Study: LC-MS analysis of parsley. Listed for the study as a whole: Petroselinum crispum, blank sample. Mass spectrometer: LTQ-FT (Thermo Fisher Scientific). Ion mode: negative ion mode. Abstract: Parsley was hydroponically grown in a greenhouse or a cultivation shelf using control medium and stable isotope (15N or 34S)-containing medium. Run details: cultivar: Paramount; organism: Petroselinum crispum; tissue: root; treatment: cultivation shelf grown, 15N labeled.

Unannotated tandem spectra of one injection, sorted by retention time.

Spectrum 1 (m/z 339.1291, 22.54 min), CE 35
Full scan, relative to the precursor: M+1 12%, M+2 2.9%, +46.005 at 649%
       Mass  norm. int.
=======================
   160.9270         596
   207.0502       10000

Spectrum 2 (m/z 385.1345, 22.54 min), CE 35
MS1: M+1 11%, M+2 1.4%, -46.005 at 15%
       Mass  norm. int.
=======================
   339.1741         461
   340.3060        3550
   341.1840       10000

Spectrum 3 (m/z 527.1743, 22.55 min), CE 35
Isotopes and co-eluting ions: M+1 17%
       Mass  norm. int.
=======================
   186.9528        2986
   256.9755        3330
   337.4167        3052
   358.9122        5156
   393.9614        3604
   394.9197        6104
   466.9995       10000
   481.3406        5879
   483.0665        2910
   509.1814        6191

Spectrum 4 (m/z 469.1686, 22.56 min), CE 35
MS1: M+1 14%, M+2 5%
       Mass  norm. int.
=======================
   327.0221         897
   339.2750       10000
   353.4024         956
   369.1034        1404
   372.9846         482
   383.4499         671
   385.0624        9824
   407.0436         699
   422.9809        7881
   450.7275         458

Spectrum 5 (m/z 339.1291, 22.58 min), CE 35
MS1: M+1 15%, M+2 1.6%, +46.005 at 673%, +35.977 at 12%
       Mass  norm. int.
=======================
   161.0580         660
   207.0546       10000

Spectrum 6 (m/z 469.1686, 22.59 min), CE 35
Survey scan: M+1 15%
       Mass  norm. int.
=======================
   337.2251        1173
   339.2429        8135
   340.2669        1393
   351.1995         931
   355.0251        1656
   369.0120         573
   385.0559        8511
   391.1916         760
   422.9839       10000
   425.2360        1409

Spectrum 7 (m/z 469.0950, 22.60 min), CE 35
       Mass  norm. int.
=======================
   328.9520         456
   337.0874        1443
   339.2676       10000
   340.2494         675
   364.8889         531
   384.9635        9888
   423.0736        9014
   430.9926         490
   451.1660         959
   453.8261         555

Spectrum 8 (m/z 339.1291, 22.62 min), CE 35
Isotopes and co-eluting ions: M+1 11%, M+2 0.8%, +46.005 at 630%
       Mass  norm. int.
=======================
   161.0338         637
   207.0720       10000

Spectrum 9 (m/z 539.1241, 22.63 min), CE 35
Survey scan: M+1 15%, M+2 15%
       Mass  norm. int.
=======================
   198.9370        3428
   256.9819        3728
   383.2036        8506
   397.2816        2676
   421.0317       10000
   423.0148        2162
   454.8848        5381
   501.5272        4211
   503.3095        4255
   521.1559        4580

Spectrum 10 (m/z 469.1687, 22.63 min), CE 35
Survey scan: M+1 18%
       Mass  norm. int.
=======================
   339.2075        7729
   376.9757         825
   383.4261         642
   385.1359        7720
   397.2171         952
   409.0547         546
   422.2751         506
   422.9661       10000
   425.2815         944
   450.7738         523

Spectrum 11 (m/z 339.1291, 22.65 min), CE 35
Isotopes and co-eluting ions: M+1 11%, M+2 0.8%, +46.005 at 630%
       Mass  norm. int.
=======================
   160.8803         711
   162.0432         357
   207.0607       10000
   208.1176        6333

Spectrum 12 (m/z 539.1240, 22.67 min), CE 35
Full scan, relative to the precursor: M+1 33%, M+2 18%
       Mass  norm. int.
=======================
   199.0048        8306
   300.0928        5420
   363.3224        3892
   377.4089        3232
   419.4604       10000
   420.8353        5957
   447.2200        2935
   495.1992        5103
   501.4926        8291
   520.9873        4075

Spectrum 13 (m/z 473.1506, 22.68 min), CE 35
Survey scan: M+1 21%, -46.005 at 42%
       Mass  norm. int.
=======================
   341.2125        5366
   343.1918        1466
   380.9267        2708
   383.1484        1559
   409.0576        1854
   426.9904        2389
   429.0270        1514
   453.0996        7534
   454.4587        3352
   455.1453       10000

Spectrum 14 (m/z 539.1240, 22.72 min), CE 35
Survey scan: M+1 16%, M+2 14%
       Mass  norm. int.
=======================
   198.9784        6001
   377.2266        4443
   383.3156        7158
   403.2709        4346
   421.2453        7451
   448.7410        4661
   455.3578        5811
   457.0432        5518
   493.0906       10000
   495.0310        8721

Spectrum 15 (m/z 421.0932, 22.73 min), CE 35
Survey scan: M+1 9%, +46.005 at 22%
       Mass  norm. int.
=======================
   171.0088         525
   258.9439         599
   333.1527       10000

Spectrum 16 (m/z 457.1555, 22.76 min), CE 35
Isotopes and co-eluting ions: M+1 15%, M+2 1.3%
       Mass  norm. int.
=======================
   221.8755        9668
   258.8989        9214
   269.1782        2651
   307.1245        2646
   327.0890        3003
   370.0307        3955
   370.9634       10000
   415.0824        5029
   440.3760        3745
   442.5174        4648

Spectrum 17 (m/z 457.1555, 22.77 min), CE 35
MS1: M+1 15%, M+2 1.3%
       Mass  norm. int.
=======================
   232.1890        1521
   288.1320       10000
   329.0013        1685
   354.3776        6401
   357.3353        2070
   366.0699        2196
   373.1239        6929
   386.0760        5132
   411.3859        1409
   412.3937        4849

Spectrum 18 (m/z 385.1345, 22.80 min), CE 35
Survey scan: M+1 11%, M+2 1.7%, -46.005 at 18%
       Mass  norm. int.
=======================
   339.1603       10000

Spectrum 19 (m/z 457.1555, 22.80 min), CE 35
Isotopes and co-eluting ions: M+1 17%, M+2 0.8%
       Mass  norm. int.
=======================
   233.1423        1599
   294.1254        3188
   297.2052        4302
   311.3481        3105
   323.2204        2491
   352.3369        1383
   360.1770        1912
   374.9188        2435
   383.3039        1969
   440.9651       10000

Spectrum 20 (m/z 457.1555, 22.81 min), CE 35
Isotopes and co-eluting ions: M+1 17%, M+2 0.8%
       Mass  norm. int.
=======================
   276.2074        2373
   281.0423        1554
   288.0820       10000
   339.1912        2749
   341.2113        1554
   363.1718        1842
   411.4151        1417
   414.1480        2467
   428.3333        1829
   440.1753        3206

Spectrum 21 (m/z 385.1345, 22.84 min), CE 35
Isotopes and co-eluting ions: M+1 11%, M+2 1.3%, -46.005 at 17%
       Mass  norm. int.
=======================
   339.1695       10000

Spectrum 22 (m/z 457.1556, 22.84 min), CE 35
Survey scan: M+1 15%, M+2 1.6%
       Mass  norm. int.
=======================
   287.1289         776
   305.1756        2588
   335.2273         840
   339.3206        4290
   409.2583        1869
   411.0285        6768
   413.0177       10000
   437.1918        1934
   438.9980        4780
   442.2717         915

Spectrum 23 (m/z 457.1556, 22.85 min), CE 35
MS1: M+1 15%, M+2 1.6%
       Mass  norm. int.
=======================
   271.3170        5269
   360.2398        4839
   373.0487        4001
   387.4566        3804
   394.9646        3904
   413.0102        5825
   415.1556        7993
   421.2798        9912
   423.3319        5059
   441.0541       10000

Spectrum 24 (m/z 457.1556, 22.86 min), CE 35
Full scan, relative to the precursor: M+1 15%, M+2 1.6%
       Mass  norm. int.
=======================
   174.1360        2448
   288.1045       10000
   305.0054        2025
   313.9990        3428
   412.1988        3569
   414.1888        7759
   422.3989        3210
   439.8783        4331

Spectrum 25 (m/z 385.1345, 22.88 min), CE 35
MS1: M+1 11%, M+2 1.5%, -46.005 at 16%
       Mass  norm. int.
=======================
   339.1801       10000

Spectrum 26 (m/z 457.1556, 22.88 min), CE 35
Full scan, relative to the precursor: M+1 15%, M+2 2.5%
       Mass  norm. int.
=======================
   178.9489        1766
   186.8812        4961
   303.9962        4646
   339.3574        4482
   357.4000        5796
   367.0010        2578
   410.9359        8843
   413.3144        7495
   421.3279        3579
   439.1249       10000

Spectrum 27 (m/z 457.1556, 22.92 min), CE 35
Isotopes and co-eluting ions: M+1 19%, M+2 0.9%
       Mass  norm. int.
=======================
   268.0709        6392
   295.0477        6685
   367.2690        5005
   395.1512        1337
   410.4315        5205
   411.2563       10000
   421.1819        3313
   439.4751        3237

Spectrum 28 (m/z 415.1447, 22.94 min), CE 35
       Mass  norm. int.
=======================
   339.1885         514
   369.2383       10000
   371.2485         557

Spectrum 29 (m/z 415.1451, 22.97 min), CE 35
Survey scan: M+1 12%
       Mass  norm. int.
=======================
   339.2728         339
   369.2220       10000
   371.2445         376

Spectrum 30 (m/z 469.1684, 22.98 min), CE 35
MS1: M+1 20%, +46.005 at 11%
       Mass  norm. int.
=======================
   301.0730         591
   333.1179         603
   339.1610        6094
   365.2063         570
   384.9011        6704
   393.3607         779
   423.0745       10000
   425.1723        1094
   437.2525         917
   451.1701         769

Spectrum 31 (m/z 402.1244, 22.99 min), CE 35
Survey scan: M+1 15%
       Mass  norm. int.
=======================
   262.0820        3198
   311.9727        1077
   313.9006        4788
   315.0361        7803
   328.2020        4319
   355.8824        3394
   358.1537       10000
   368.1733        5190
   374.4420        1610
   383.1596        2327

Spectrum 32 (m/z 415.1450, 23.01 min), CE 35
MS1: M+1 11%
       Mass  norm. int.
=======================
   369.1922       10000

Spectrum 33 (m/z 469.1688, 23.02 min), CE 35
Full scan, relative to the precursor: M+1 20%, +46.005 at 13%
       Mass  norm. int.
=======================
   241.0386         404
   339.3107        3848
   384.9739        2815
   409.2374         325
   423.0911       10000
   424.9455        1018

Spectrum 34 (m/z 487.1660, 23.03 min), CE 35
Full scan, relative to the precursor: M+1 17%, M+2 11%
       Mass  norm. int.
=======================
   147.0470       10000
   311.1043        4241
   339.2906        4709
   341.2193        3623
   390.1026        2969
   441.1736        7173
   443.2570        5103
   445.2470        6313
   467.4094        5244
   469.0038        7627

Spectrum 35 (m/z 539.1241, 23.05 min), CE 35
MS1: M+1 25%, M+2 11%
       Mass  norm. int.
=======================
   365.2891        4114
   377.0599        3560
   383.3065       10000
   421.0652        2922
   422.1256        1766
   440.0276        1917
   463.0842        2559
   469.2288        4580
   495.2086        1436
   503.3261        1678

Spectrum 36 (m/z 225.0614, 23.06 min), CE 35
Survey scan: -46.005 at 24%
       Mass  norm. int.
=======================
   179.0393       10000
   181.1385        1643
   207.1339         876

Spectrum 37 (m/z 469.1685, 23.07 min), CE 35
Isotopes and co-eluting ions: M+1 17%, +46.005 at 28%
       Mass  norm. int.
=======================
   168.9805         735
   190.8978         357
   339.1967        4792
   365.1900         376
   383.0714         716
   384.4246         365
   385.2166        5713
   423.1442       10000
   425.2117        3372
   451.2844         550

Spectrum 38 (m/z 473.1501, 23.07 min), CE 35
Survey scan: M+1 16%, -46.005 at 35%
       Mass  norm. int.
=======================
   341.3683        1947
   343.3107         836
   381.3412        1450
   383.1176        2335
   389.1360        1345
   393.3401        1459
   427.2169       10000
   429.3276        3052
   451.3376        6538
   454.6952        2778

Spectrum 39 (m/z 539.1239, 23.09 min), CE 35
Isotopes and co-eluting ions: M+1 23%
       Mass  norm. int.
=======================
   199.0359        5166
   378.0493        3806
   421.1663        7720
   422.3281        4922
   447.0938        3958
   459.8879        3545
   493.1514       10000
   495.1756        6934
   501.4048        4419
   521.0237        3955

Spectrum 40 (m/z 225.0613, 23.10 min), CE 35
       Mass  norm. int.
=======================
   179.0003       10000
   181.0817        1094
   197.0039         621
   207.1358         897

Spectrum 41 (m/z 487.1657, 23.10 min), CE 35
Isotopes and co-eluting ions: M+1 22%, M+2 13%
       Mass  norm. int.
=======================
   146.9284       10000
   339.3582        6494
   382.9040        3516
   390.9463        2454
   397.1817        2200
   411.4635        3413
   441.2580        3284
   443.1198        2712
   467.2083        3445
   469.1731        4238

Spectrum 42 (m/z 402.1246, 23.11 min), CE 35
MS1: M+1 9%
       Mass  norm. int.
=======================
   231.7723        2216
   303.8624        1940
   313.0041        1549
   319.2460        3513
   329.4101        1764
   334.0900        1871
   355.7699        7637
   357.9988        2864
   372.9077        1375
   384.0105       10000

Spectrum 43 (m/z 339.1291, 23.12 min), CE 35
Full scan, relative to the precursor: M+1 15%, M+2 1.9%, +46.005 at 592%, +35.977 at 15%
       Mass  norm. int.
=======================
   161.0287        1027
   162.1656         316
   207.0564       10000
   208.1541        6118

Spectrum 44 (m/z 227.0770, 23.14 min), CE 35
       Mass  norm. int.
=======================
   181.0145       10000

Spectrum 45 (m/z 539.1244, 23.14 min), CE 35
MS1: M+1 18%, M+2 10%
       Mass  norm. int.
=======================
   199.1493       10000
   292.1392        3818
   331.0620        4333
   383.1563        6631
   455.5485        7080
   460.1790        4243
   495.5149        4031
   501.4329        9150
   503.2741        8770
   521.0949        4519

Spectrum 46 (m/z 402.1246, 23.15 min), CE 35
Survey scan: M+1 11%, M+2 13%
       Mass  norm. int.
=======================
   272.9825        1888
   312.9004         941
   318.1008         833
   343.3930        1818
   356.1352        4937
   358.0191       10000
   368.0280        5474
   373.3104         592
   384.2884        3750

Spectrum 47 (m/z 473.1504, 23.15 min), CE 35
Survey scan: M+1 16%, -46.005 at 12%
       Mass  norm. int.
=======================
   311.1237        1170
   317.3317        1746
   341.1531        6387
   343.2146        2783
   383.0980        2234
   426.9421       10000
   429.3849        2842
   437.1262        1609
   453.3728        3835
   455.1429        6343

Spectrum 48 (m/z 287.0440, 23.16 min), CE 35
       Mass  norm. int.
=======================
    96.8530        7788
   151.1439         302
   181.0524        1769
   241.0268       10000
   269.1870         382

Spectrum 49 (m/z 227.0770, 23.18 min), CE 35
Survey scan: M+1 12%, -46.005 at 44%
       Mass  norm. int.
=======================
   181.0291       10000

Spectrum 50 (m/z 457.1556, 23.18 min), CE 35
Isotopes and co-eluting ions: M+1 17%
       Mass  norm. int.
=======================
   228.1527        2135
   297.0419        3667
   325.1576        4900
   339.3007        2369
   358.9367        4514
   363.0718        2358
   375.0873        3984
   411.1718        2255
   413.1634       10000
   441.0103        3591

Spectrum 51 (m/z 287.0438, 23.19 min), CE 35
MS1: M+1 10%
       Mass  norm. int.
=======================
    96.8948        5278
   180.9339        1176
   241.0720       10000
   243.0123         427

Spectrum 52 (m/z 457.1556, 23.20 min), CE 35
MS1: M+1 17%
       Mass  norm. int.
=======================
   267.9346         507
   286.0809        1091
   288.1013        7656
   327.0526        1273
   378.0088         952
   384.1244         595
   411.9246       10000
   420.2732        1376
   422.1401        1997
   441.2887        1667

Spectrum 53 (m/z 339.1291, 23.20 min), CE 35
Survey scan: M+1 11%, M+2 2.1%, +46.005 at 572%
       Mass  norm. int.
=======================
   161.0364         630
   162.0625         397
   207.0784       10000
   208.1021        6113

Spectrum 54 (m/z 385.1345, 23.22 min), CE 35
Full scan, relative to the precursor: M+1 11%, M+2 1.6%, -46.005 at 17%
       Mass  norm. int.
=======================
   339.2050       10000

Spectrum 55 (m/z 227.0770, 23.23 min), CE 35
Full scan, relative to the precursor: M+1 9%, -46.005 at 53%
       Mass  norm. int.
=======================
   181.0581       10000

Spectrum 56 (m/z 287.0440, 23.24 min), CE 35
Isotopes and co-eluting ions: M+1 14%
       Mass  norm. int.
=======================
    96.8552        8906
   180.9846        2437
   229.1812         300
   241.0668       10000
   242.1666         468
   242.9886         377

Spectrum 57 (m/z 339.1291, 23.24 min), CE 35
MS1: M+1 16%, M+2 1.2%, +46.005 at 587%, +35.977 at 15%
       Mass  norm. int.
=======================
   161.0275         717
   207.0851       10000
   208.0693        6021

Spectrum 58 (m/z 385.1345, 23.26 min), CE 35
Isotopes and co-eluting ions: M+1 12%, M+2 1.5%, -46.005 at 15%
       Mass  norm. int.
=======================
   339.1811       10000

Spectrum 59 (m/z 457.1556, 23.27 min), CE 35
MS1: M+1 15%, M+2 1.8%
       Mass  norm. int.
=======================
   276.0556        7510
   328.8419        5361
   341.2129        6108
   383.1050        5151
   387.3932        7397
   389.0913       10000
   393.1768        5513
   413.0298        4966
   419.4306        5518
   421.2462        7695

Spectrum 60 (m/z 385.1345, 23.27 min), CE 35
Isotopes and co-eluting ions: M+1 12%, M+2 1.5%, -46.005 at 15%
       Mass  norm. int.
=======================
   339.2246        1322
   340.1878       10000

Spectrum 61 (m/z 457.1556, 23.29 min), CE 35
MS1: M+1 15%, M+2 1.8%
       Mass  norm. int.
=======================
   171.9644        1769
   230.9938        3894
   287.9218        9219
   357.2327        2334
   414.0184       10000
   430.1966        2290
   438.4985        6826
   440.0508        3357
   441.0646        2211
   448.7432        9463

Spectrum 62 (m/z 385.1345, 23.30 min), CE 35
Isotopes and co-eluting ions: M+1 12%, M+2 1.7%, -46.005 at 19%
       Mass  norm. int.
=======================
   339.1808       10000

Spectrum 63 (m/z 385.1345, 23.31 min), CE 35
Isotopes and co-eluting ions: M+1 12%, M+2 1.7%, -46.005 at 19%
       Mass  norm. int.
=======================
   339.2462         480
   340.2243        3071
   341.1693       10000

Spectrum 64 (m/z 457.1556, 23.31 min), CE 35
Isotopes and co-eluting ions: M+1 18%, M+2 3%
       Mass  norm. int.
=======================
   339.3816        6099
   352.7010        2527
   365.0509        5957
   369.2691        2881
   389.1439        2737
   411.1794        4854
   413.1751        2212
   421.3014        5845
   427.2618        6191
   439.2970       10000

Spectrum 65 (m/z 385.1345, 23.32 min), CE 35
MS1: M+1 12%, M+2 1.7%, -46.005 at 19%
       Mass  norm. int.
=======================
   339.3080        1146
   340.2532       10000

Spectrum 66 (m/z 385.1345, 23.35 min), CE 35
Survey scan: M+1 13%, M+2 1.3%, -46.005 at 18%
       Mass  norm. int.
=======================
   339.3422         604
   340.3192        3718
   341.1645       10000

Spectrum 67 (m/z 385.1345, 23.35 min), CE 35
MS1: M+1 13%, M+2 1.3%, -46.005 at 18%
       Mass  norm. int.
=======================
   339.1901         854
   340.1577       10000

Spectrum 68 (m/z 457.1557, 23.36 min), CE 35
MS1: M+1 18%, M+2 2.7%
       Mass  norm. int.
=======================
   323.0616        4785
   359.2845        2786
   365.4370        3438
   369.0526        2729
   396.7876        6060
   410.8649        5181
   413.2790        2825
   421.1025        5801
   439.2448       10000
   448.1779        5254

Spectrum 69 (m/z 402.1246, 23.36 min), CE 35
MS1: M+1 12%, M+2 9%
       Mass  norm. int.
=======================
   155.0278        1625
   166.8631        1669
   259.1561        1750
   271.1659        2065
   281.3449        3345
   306.9820        1564
   311.8892        2063
   357.1775       10000
   383.1500        4941
   385.3307        2551

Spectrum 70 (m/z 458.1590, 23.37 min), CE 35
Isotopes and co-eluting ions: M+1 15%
       Mass  norm. int.
=======================
   211.9328        1685
   258.1284        2812
   287.9951        4138
   365.4074        7427
   368.8857        1417
   369.9897        2773
   412.3003       10000
   435.1312        2216
   440.1081        4824
   441.1737        1914

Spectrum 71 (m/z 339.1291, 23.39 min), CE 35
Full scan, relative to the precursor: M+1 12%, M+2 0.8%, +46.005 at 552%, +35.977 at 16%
       Mass  norm. int.
=======================
   160.9604         577
   207.0292       10000

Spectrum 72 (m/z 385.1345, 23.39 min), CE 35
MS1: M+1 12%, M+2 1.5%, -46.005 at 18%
       Mass  norm. int.
=======================
   339.2093         479
   340.3705        2477
   341.1918       10000

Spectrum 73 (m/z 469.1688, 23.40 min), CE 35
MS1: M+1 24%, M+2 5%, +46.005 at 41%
       Mass  norm. int.
=======================
   295.0466         502
   339.2529        5288
   365.2848         962
   372.9583         540
   383.2766        1578
   384.9118        3477
   401.0807         779
   422.9778       10000
   425.1507         490
   451.3638         504

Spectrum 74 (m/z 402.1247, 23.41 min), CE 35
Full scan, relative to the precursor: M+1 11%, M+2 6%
       Mass  norm. int.
=======================
   270.9174        2272
   285.0182        1819
   319.2210        4023
   325.3737        4658
   328.9609        3379
   357.0210       10000
   359.2640        7627
   383.1979        2485
   385.3339        3066
   386.1647        2389

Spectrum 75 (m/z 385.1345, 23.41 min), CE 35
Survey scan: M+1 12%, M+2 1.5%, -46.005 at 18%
       Mass  norm. int.
=======================
   339.1813         332
   340.4462        1113
   341.1854       10000

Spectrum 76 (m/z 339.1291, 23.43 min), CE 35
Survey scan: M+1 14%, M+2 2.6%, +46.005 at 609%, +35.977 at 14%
       Mass  norm. int.
=======================
   160.9005         760
   207.0356       10000

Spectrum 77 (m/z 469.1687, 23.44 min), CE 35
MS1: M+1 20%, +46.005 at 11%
       Mass  norm. int.
=======================
   297.2368         608
   336.9470        1553
   339.2865        9937
   351.3543         466
   382.7942        1172
   385.0738        5254
   422.9829       10000
   426.1911         538
   433.1982         703
   439.1647        1445

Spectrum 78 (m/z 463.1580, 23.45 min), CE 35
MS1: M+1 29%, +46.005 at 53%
       Mass  norm. int.
=======================
   315.3181         557
   445.2576       10000

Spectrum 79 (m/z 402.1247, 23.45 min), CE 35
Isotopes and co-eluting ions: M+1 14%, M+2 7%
       Mass  norm. int.
=======================
   128.9315        2212
   221.0242        4431
   249.0379        1536
   268.2701        2412
   272.2097        8149
   319.1009        5571
   323.2129        3589
   341.2954        4915
   359.0358       10000
   385.1815        8008

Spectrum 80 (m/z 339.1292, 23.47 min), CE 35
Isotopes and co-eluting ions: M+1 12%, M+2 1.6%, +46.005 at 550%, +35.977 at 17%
       Mass  norm. int.
=======================
   161.0232         943
   207.0871       10000

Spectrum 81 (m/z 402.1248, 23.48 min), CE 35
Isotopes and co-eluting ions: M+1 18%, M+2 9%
       Mass  norm. int.
=======================
   174.9291        1516
   200.0766        1038
   268.3350         428
   316.1490        1495
   355.9021       10000
   358.3017        4172
   359.0872        1089
   368.1889         793
   372.2263        2725
   383.0744         807

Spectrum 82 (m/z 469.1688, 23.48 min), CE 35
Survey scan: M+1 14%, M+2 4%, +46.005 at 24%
       Mass  norm. int.
=======================
   223.0412         771
   307.1390         403
   314.9869        1016
   339.2143        3567
   365.2014         450
   381.1982         449
   385.2053        7402
   422.9340       10000
   425.1991        1987
   451.2100        1195

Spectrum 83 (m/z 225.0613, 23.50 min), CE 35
       Mass  norm. int.
=======================
   138.9850         643
   179.0498       10000
   197.0252         348
   206.9339         749

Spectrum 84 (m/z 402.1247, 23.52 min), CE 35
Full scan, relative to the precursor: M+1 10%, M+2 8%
       Mass  norm. int.
=======================
   138.9421        5049
   252.9683        2734
   272.2076        2362
   297.0658        6187
   308.2021        2883
   338.9278        4700
   356.2427        9697
   358.0557       10000
   374.0654        3992
   384.2074        9312

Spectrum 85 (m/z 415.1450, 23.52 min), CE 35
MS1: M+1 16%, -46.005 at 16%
       Mass  norm. int.
=======================
   339.2378         638
   369.1974       10000

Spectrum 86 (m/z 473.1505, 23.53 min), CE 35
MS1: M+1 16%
       Mass  norm. int.
=======================
   339.3878        2051
   340.3652        2142
   341.2589       10000
   369.2166        1137
   383.2669        6323
   388.9605        1788
   401.3284        1649
   427.0592        6948
   453.3704        1082
   455.3161        3870

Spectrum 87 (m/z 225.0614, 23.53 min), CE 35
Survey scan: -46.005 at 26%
       Mass  norm. int.
=======================
   138.9619         401
   178.9704       10000
   180.9642         773
   207.1680        1010

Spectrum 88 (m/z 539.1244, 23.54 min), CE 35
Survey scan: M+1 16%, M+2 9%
       Mass  norm. int.
=======================
   323.1913        2749
   383.2595       10000
   437.4897        2634
   439.2664        2703
   474.0602        2725
   493.5659        3279
   495.0779        4695
   501.3414        3276
   502.9321        4072
   521.2896        7886

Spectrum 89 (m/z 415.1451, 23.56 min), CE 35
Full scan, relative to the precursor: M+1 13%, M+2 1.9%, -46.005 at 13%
       Mass  norm. int.
=======================
   369.1979       10000

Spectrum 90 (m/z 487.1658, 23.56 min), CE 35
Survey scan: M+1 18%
       Mass  norm. int.
=======================
   146.9721        8047
   257.0578        8853
   383.0775        5073
   387.1945        4575
   392.1159        7529
   398.9745        5557
   439.0717        4519
   444.3504        4211
   467.0638        5947
   469.1781       10000

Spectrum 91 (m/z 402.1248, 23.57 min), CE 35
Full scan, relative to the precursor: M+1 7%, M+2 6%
       Mass  norm. int.
=======================
   222.0995        1198
   272.0031        2983
   355.0125        2517
   356.0976       10000
   357.2894        4060
   358.0548        3132
   359.2159        3223
   375.7765        1976
   383.1749        2137
   384.1890        5078

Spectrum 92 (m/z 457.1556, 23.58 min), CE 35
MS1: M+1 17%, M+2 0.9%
       Mass  norm. int.
=======================
   166.9777        1777
   288.7448         908
   341.0014        1825
   369.1880        5181
   374.9884         734
   413.2263       10000
   415.0747         961
   422.8896        1857
   429.0699        1559
   440.9080        3398

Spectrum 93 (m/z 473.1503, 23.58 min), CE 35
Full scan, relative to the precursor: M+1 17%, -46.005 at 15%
       Mass  norm. int.
=======================
   251.2170        2096
   339.3396        2783
   340.2707        2300
   343.1109        8320
   383.2853        5381
   387.1521        3074
   427.1747        7168
   431.1338        2061
   453.1862        6572
   455.2376       10000

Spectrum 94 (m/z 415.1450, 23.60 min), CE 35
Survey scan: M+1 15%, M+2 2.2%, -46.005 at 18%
       Mass  norm. int.
=======================
   369.2213       10000

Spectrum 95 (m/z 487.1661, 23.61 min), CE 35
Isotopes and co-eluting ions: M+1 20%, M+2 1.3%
       Mass  norm. int.
=======================
   147.0197        9492
   341.0897        4626
   341.9609        1842
   343.0836        1718
   417.4431        2837
   423.2351       10000
   440.4541        6577
   441.4264        6387
   467.8442        4094
   469.1762        4731

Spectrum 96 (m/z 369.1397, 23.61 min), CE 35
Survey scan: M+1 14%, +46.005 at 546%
       Mass  norm. int.
=======================
   113.0337         946
   161.0440        3164
   207.0919       10000
   323.2034         535

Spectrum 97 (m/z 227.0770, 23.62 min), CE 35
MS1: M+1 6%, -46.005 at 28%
       Mass  norm. int.
=======================
   181.0798       10000

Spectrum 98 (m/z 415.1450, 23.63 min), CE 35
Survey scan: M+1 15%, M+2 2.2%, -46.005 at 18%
       Mass  norm. int.
=======================
   369.4013        1177
   370.2353       10000

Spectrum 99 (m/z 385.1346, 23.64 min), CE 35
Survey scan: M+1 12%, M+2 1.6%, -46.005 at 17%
       Mass  norm. int.
=======================
   339.2058       10000

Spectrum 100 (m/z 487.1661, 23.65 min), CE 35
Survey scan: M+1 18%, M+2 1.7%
       Mass  norm. int.
=======================
   147.1743       10000
   277.1264        5928
   290.9971        3269
   318.7606        4573
   342.0645        9326
   398.9372        7227
   411.2795        5366
   413.3168        3315
   435.4556        5747
   441.7837        8975

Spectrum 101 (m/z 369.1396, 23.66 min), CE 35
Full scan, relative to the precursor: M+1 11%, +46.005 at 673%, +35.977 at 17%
       Mass  norm. int.
=======================
   113.0081         505
   161.0379        2947
   207.0594       10000
   323.1732         380

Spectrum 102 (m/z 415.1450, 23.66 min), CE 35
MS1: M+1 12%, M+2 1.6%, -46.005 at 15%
       Mass  norm. int.
=======================
   369.2195        1464
   370.3173       10000

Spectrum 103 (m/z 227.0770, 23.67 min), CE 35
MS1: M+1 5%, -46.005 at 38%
       Mass  norm. int.
=======================
   181.0782       10000

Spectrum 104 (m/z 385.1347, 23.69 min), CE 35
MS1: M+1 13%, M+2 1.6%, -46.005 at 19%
       Mass  norm. int.
=======================
   339.1910       10000

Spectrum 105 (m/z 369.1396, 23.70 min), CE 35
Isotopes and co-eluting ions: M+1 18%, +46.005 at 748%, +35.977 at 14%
       Mass  norm. int.
=======================
   113.0010         793
   142.8511         381
   158.9154         471
   161.0724        3088
   207.0384       10000

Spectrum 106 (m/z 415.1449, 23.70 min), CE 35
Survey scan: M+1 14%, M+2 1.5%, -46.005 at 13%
       Mass  norm. int.
=======================
   369.2244        1655
   370.2251       10000
   372.0195         336

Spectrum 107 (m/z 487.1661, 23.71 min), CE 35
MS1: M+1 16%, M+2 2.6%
       Mass  norm. int.
=======================
   282.2295        5596
   297.9048        4487
   319.9820        5210
   325.9985        5361
   392.8124        9141
   400.2314        4946
   411.0569        4451
   435.7460        5845
   442.2225        3865
   469.9693       10000

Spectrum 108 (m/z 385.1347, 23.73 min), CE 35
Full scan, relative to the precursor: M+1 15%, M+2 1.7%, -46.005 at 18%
       Mass  norm. int.
=======================
   339.1974       10000

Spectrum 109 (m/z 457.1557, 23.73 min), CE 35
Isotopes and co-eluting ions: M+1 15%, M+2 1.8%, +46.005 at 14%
       Mass  norm. int.
=======================
   231.1302        5400
   347.2571        3142
   368.7638        3145
   369.4304        6885
   377.2867        2316
   394.9484        2268
   396.9875        3005
   411.1539        9648
   413.2344        7588
   439.2451       10000

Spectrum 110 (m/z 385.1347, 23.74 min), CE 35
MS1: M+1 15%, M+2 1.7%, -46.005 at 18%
       Mass  norm. int.
=======================
   341.1008       10000

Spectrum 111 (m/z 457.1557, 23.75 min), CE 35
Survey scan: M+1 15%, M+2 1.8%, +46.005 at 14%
       Mass  norm. int.
=======================
   263.1207        1876
   337.0818        1876
   341.9865        1083
   347.0334        1768
   362.9885        1617
   369.2311       10000
   383.2221        5347
   397.3521        4258
   412.8098        6797
   415.3617        4128

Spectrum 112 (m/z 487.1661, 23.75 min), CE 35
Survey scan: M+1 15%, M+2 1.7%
       Mass  norm. int.
=======================
   138.9659        4863
   325.1048        3469
   357.3404        7842
   359.2924        4553
   362.0677        6475
   387.8972        4844
   400.3533       10000
   441.7190        7808
   465.5373        6704
   470.0371        4714

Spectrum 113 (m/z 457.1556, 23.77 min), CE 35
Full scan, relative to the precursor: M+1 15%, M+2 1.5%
       Mass  norm. int.
=======================
   237.1127        4084
   294.9155        3079
   313.0537        3237
   324.0225        6021
   341.1854        2864
   343.3438        9951
   359.1842        2815
   369.2870       10000
   393.4305        4355
   394.1078        7622

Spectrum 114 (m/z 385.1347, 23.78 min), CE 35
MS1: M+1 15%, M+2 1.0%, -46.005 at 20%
       Mass  norm. int.
=======================
   341.1264       10000

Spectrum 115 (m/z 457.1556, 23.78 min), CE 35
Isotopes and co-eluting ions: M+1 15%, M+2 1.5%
       Mass  norm. int.
=======================
   232.9915        1410
   297.1404        1547
   341.2239        1693
   359.9757        2316
   369.3267        2756
   413.2368       10000
   416.1800        1429
   422.1372        1586
   430.8675        2600
   441.3777        1605

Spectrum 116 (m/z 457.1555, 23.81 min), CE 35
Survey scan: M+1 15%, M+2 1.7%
       Mass  norm. int.
=======================
   263.1283        5654
   276.8609        5688
   297.1208        1503
   339.1519        2710
   360.0464        2830
   363.1604        1880
   369.2479        6255
   413.2428       10000
   415.1913        2593
   439.1857        3096

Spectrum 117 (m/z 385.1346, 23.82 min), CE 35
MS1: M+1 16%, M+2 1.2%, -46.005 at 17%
       Mass  norm. int.
=======================
   341.1033       10000

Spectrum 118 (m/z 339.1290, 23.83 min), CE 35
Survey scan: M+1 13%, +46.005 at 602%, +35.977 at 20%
       Mass  norm. int.
=======================
   101.0145         306
   160.8739         691
   207.1294       10000
